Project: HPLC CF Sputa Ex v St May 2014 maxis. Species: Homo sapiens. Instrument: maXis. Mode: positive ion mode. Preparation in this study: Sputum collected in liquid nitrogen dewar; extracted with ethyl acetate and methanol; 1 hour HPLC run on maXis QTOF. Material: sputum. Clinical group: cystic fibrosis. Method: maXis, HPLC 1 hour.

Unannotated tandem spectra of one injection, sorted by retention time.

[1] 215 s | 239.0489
235.1727/100.00  192.9899/45.65  178.0140/44.21  168.9968/40.58  148.0175/51.46  145.9756/42.75  131.0011/68.85  128.9850/98.54  124.0498/43.48  102.0517/41.31

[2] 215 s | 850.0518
808.0040/100.00  787.9352/22.96  630.9185/27.76  612.2691/22.01  538.8111/22.49  524.8480/22.01  471.2450/27.27  383.9254/21.53  233.0650/24.88  134.0540/24.40

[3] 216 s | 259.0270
169.0435/13.57  168.9723/15.38  131.0021/100.00  128.9852/33.03  124.0404/19.46  122.9972/14.26  118.0090/14.71  112.9905/14.93  100.9895/21.72  98.9758/28.96

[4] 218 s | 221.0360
147.0657/47.34  134.0424/41.99  131.0059/59.52  130.0518/48.10  128.9879/100.00  116.9976/42.75  112.9936/67.19  110.9787/74.02  104.9830/69.48  87.9631/41.21

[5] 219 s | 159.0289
146.9950/67.48  131.0013/96.48  128.9859/99.02  120.0262/56.01  119.0165/36.01  113.9627/46.51  112.9916/36.01  112.0281/83.01  110.9757/100.00  110.0725/90.48

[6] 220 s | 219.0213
193.9523/50.83  166.0143/48.39  130.9958/59.67  114.9990/52.44  109.0682/50.83  100.9924/100.00  98.9757/66.11  93.9829/50.00  88.9318/59.67  57.0848/60.50

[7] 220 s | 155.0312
149.0158/14.84  136.0342/19.70  131.0368/15.76  131.0063/32.42  118.9231/38.48  110.9750/100.00  106.9933/14.84  100.9858/17.88  98.9747/27.27  93.0450/14.25

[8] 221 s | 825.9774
825.9711/100.00  822.0223/35.52  821.9732/45.36  615.8064/33.33  591.4883/34.42  589.5217/31.69  541.9584/33.33  445.9915/28.96  307.2643/29.52  159.0335/33.89

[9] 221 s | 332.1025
168.9783/100.00  166.9404/60.01  159.0362/71.44  156.0325/60.01  149.0628/57.86  149.0103/70.70  142.0645/55.71  136.0783/74.27  136.0607/62.84  105.0331/52.88

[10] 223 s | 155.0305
153.0435/12.71  136.0124/17.60  131.0011/19.56  128.9873/23.33  125.0499/10.61  119.0186/16.48  118.9211/24.16  112.9915/13.83  112.0268/25.98  110.9762/100.00

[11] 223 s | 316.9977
277.0595/12.61  248.9584/13.33  244.9709/47.53  228.9799/100.00  227.9738/15.50  226.9628/86.23  221.0430/27.98  180.9578/23.62  136.9315/46.66  131.0040/13.92

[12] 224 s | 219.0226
174.9898/27.12  164.9221/25.15  160.0004/26.83  154.9415/27.39  146.9987/34.18  141.9615/24.57  136.9296/60.45  131.0023/48.88  128.9860/100.00  100.9910/40.97
